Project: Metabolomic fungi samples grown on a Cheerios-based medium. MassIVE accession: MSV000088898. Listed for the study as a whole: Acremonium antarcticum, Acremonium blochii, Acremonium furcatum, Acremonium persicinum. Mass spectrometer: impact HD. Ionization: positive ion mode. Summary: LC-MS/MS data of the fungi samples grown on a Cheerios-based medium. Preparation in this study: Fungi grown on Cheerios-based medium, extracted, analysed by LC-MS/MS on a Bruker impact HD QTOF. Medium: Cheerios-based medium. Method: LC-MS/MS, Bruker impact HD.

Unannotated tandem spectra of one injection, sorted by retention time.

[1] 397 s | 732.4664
m/z (Th)	732.4672	730.4518	676.4043	677.4075	602.3322
Int.	100	8	5	2	1

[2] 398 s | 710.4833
m/z (Th)	376.1389	330.1334	284.1279	302.1387	348.1439	286.1436	386.1959	312.1220	394.1486	404.2070
Int.	100	100	80	78	73	51	51	36	32	31

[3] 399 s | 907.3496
m/z (Th)	907.3492	651.4044	563.3521	369.1882	591.3857	652.4034	560.3913	488.3013	137.0542	407.2404
Int.	100	5	3	2	2	2	2	1	1	1

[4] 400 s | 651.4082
m/z (Th)	651.4085	649.3930	595.3456	279.1566	223.0969	593.3322	596.3496	521.2720	594.3338	648.4353
Int.	100	32	7	4	4	3	2	1	1	1

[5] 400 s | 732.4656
m/z (Th)	732.4657	730.4504	674.3885	676.4020	279.1570	675.3876	677.4115
Int.	100	85	6	4	4	2	2

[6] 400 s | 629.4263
m/z (Th)	277.1430	203.0705	305.1388	221.0803	379.2089	175.0748	161.0587	249.0743	295.1539	351.2155
Int.	100	58	40	32	28	25	24	22	22	22

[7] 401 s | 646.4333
m/z (Th)	646.4305	586.4096	280.1541	644.4148	474.2816	587.4117	262.1428	234.1481	123.0403	414.2609
Int.	100	26	18	12	11	7	7	6	6	6

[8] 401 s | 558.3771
m/z (Th)	558.3785	500.3726	388.2458	254.1370	448.2684	236.1284	501.3746	123.0416	446.2501	197.0788
Int.	100	91	57	56	39	33	24	24	23	21

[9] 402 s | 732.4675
m/z (Th)	732.4676	477.3183	730.4485	478.3226	279.1208	123.0410	171.0647	181.0823	295.1514	197.0774
Int.	100	68	25	14	14	11	8	7	7	7

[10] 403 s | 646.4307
m/z (Th)	646.4298	123.0421	644.4139	137.0566	329.1592	197.0759	237.1073	586.4026	223.0934	643.4594
Int.	100	32	30	21	20	18	18	17	17	16

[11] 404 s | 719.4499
m/z (Th)	439.2096	440.2133	719.4504	441.2157	220.0701	325.1406	219.0623
Int.	100	26	22	4	4	3	3

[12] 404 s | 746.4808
m/z (Th)	746.4819	744.4673	688.4029	690.4197	685.4764	197.0801	689.4054	691.4241
Int.	100	60	4	4	2	2	2	1

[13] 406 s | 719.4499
m/z (Th)	439.2094	440.2122	719.4492	329.1566	197.0793	123.0404	393.2978	351.1798	209.0801	137.0573
Int.	100	28	18	10	8	7	7	6	5	4

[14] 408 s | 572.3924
m/z (Th)	572.3936	460.2678	248.1280	266.1389	512.3719	400.2460	202.1227	513.3746	461.2712	220.1334
Int.	100	20	18	18	15	14	9	5	5	4

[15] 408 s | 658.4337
m/z (Th)	658.4297	598.4106	292.1556	246.1473	274.1440	183.0643	599.4120	486.2858	289.1441	228.1377
Int.	100	29	21	16	14	12	12	12	11	11

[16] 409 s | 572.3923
m/z (Th)	572.3926	460.2668	248.1268	266.1378	512.3734	123.0403	400.2444	177.0647	461.2982	202.1225
Int.	100	31	24	24	23	19	16	13	12	12

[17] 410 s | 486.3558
m/z (Th)	486.3558	374.2307	375.2317	209.0776	262.1078	123.0417	255.1195	181.0844	223.0948	137.0579
Int.	100	34	8	7	6	6	4	4	3	3

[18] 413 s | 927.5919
m/z (Th)	927.5917	616.3821	407.2413	219.1232	617.3843	279.1560	266.1483	408.2431	151.0728	663.4096
Int.	100	21	16	6	5	4	4	4	3	3

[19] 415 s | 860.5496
m/z (Th)	860.5494	858.5334	804.4863	805.4919
Int.	100	9	2	1

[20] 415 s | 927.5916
m/z (Th)	927.5880	407.2386	663.4053	279.1553	123.0407	266.1481	195.0972	616.3795	408.2445	664.4057
Int.	100	19	18	14	9	8	8	8	7	6

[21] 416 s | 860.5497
m/z (Th)	860.5497	858.5347	804.4872	805.4886
Int.	100	12	3	1

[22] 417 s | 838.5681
m/z (Th)	402.1546	384.1441	458.2179	448.1598	356.1499	514.2808	420.1653	403.1569	504.2234	338.1384
Int.	100	62	56	47	38	38	35	34	28	27

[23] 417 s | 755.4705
m/z (Th)	755.4709	753.4514	319.0797	137.0561	439.2087	699.4108	123.0422	357.1357	237.1101	255.1216
Int.	100	9	7	5	5	4	4	4	4	4

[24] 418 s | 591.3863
m/z (Th)	591.3869	479.2611	589.4343	123.0417	317.2088	481.2790	197.0787	213.0756	255.1215	137.0569
Int.	100	20	18	9	8	8	8	7	7	6

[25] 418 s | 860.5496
m/z (Th)	860.5499	858.5349	804.4870	802.4724	471.2377	415.1776	527.2986
Int.	100	56	3	2	2	2	2

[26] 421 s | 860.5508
m/z (Th)	860.5527	858.5369	123.0412	415.1746	195.0990	137.0563	267.1206	804.4838	181.0847	527.3013
Int.	100	14	4	4	3	3	2	2	2	2

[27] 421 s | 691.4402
m/z (Th)	691.4413	251.0912	269.1023	631.4182	688.4786	689.4813	632.4220	233.0803	519.2924	579.3143
Int.	100	24	20	16	16	11	8	8	7	7

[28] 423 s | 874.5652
m/z (Th)	874.5646	872.5496	818.5042	816.4856
Int.	100	77	3	3

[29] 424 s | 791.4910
m/z (Th)	791.4909	735.4276	736.4321	279.1570	123.0407
Int.	100	4	2	1	1

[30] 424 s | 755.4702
m/z (Th)	755.4697	699.4084	753.4536	700.4107	123.0406	197.0773	209.0775	385.1842	223.0916	397.1808
Int.	100	4	2	2	2	1	1	1	1	1

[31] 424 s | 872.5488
m/z (Th)	872.5491	813.5519	812.5283	123.0416	326.1737	390.1895	605.3976	816.4915	372.1803	814.5565
Int.	100	4	4	3	2	2	2	2	2	2

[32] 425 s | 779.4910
m/z (Th)	779.4921	777.4765	295.1132	123.0412	776.5205	277.1048	195.0983	209.0798	137.0558	295.1505
Int.	100	47	21	11	11	9	9	8	8	7

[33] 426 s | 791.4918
m/z (Th)	791.4919	735.4289	736.4331	661.3563	737.4348
Int.	100	5	2	1	1

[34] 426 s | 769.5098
m/z (Th)	333.0959	315.0865	445.2220	389.1593	379.1027	351.1079	287.0900	371.1486	435.1647	767.4685
Int.	100	61	58	56	54	52	33	31	25	24

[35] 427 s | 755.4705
m/z (Th)	755.4703	223.0907	197.0787	123.0394	699.4092	181.0818	209.0789	253.1028	753.4592	255.1199
Int.	100	6	6	5	5	4	4	4	4	3

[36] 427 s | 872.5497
m/z (Th)	872.5497	813.5484	812.5259	605.4033	390.1942	181.0822	619.4169	344.1865	195.0971	123.0415
Int.	100	9	8	8	7	7	6	6	6	6

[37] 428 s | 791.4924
m/z (Th)	791.4918	735.4283	788.5225	736.4323	789.5209	661.3541	787.5265	123.0399
Int.	100	4	2	2	1	1	1	1

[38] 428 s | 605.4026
m/z (Th)	605.4055	602.4408	603.4428	225.0746	490.3132	493.2785	545.3802	197.0760	491.3161	179.0692
Int.	100	90	54	44	22	19	15	12	10	9

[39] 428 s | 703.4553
m/z (Th)	700.4768	701.4803	423.2136	320.1488	640.4579	424.2192	641.4584	528.3279	588.3544	123.0403
Int.	100	56	38	27	14	12	9	7	7	7

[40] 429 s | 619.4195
m/z (Th)	619.4194	617.4069	123.0407	540.0044	329.1584	617.4735	563.3540	267.1231	313.1658	255.1168
Int.	100	13	5	4	4	3	3	3	3	3

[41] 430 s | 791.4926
m/z (Th)	791.4921	735.4290	736.4327	661.3561	788.5347	662.3609	789.5317
Int.	100	4	2	1	1	1	1

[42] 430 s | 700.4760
m/z (Th)	700.4767	320.1489	640.4562	528.3306	588.3500	641.4554	274.1432	256.1323	589.3558	123.0405
Int.	100	19	17	9	7	7	5	3	3	3

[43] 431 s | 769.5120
m/z (Th)	767.4701	766.5148	345.2164	137.0574	123.0407	237.1114	269.0819	519.3638	343.1558	181.0823
Int.	100	49	21	21	18	17	16	13	12	12

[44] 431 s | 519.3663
m/z (Th)	519.3657	407.2399	517.3713	408.2462	123.0400	517.4589	295.1146	181.0817	195.0990	255.1218
Int.	100	24	16	6	5	4	3	3	3	2

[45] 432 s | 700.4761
m/z (Th)	700.4756	640.4566	320.1499	588.3517	641.4556	528.3292	137.0553	197.0776	253.1046	123.0413
Int.	100	16	9	9	7	7	5	4	4	4

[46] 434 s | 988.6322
m/z (Th)	988.6316	986.6174	932.5781	614.4375	197.0773	251.1236	933.5668	615.4338
Int.	100	8	1	1	1	1	1	1

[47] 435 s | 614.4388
m/z (Th)	614.4384	502.3132	123.0407	503.3147	209.0776	329.1568	181.0827	137.0571	313.1631	390.1871
Int.	100	23	9	9	6	6	6	5	5	5

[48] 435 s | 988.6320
m/z (Th)	988.6315	986.6173	932.5696	933.5749
Int.	100	11	1	1

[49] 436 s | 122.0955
m/z (Th)	122.0954	106.0640	107.0714	79.0545	120.0796	77.0394	105.0438	92.0477	108.0761	81.0698
Int.	100	33	31	20	14	12	10	3	2	2

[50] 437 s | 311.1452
m/z (Th)	181.0831	183.0609	123.0402	251.0877	121.0630	311.1461	251.1242	309.1315	309.1712	195.0972
Int.	100	36	30	27	23	23	21	20	20	18

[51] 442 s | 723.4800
m/z (Th)	439.2083	723.4822	440.2124	721.4819	123.0413	720.4747	209.0773	181.0837	223.0928	329.1553
Int.	100	27	26	17	15	8	8	8	7	6

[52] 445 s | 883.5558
m/z (Th)	883.5554	827.4914	123.0418	881.5332	181.0837	137.0568	197.0773	237.1062	828.4842	397.1831
Int.	100	2	2	2	2	1	1	1	1	1

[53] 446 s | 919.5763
m/z (Th)	919.5764	863.5143	864.5164	916.6112	917.6060
Int.	100	2	1	1	1

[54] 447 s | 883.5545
m/z (Th)	883.5564	827.4894	123.0426	254.0786	137.0568	209.0768	197.0790	255.1161	443.2214	881.5357
Int.	100	2	2	2	2	2	1	1	1	1

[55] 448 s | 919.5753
m/z (Th)	919.5746	863.5175	916.6100	917.6141	864.5167	279.1544	407.2370	915.5980
Int.	100	2	2	1	1	1	1	1

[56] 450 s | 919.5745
m/z (Th)	919.5742	916.6122	863.5084	917.6172	864.5111	915.6101	279.1525	181.0824	151.0710
Int.	100	2	2	2	1	1	1	1	1

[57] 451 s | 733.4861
m/z (Th)	733.4846	673.4666	279.0852	297.0959	730.5228	731.5215	123.0411	561.3378	621.3622	261.0768
Int.	100	19	17	12	10	9	8	8	7	6

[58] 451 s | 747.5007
m/z (Th)	747.5020	745.4872	688.5115	137.0572	689.5178	255.1184	385.1845	329.1541	123.0403	237.1103
Int.	100	16	8	5	4	4	3	3	3	3

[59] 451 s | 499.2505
m/z (Th)	123.0403	181.0811	137.0569	197.0752	209.0752	255.1193	223.0936	193.0822	195.0981	295.1490
Int.	100	70	69	65	63	61	60	52	50	49

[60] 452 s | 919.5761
m/z (Th)	919.5758	916.6155	917.6110	863.5176	123.0381	255.1223	209.0769	321.1329	137.0558	915.6168
Int.	100	8	4	3	2	2	2	1	1	1
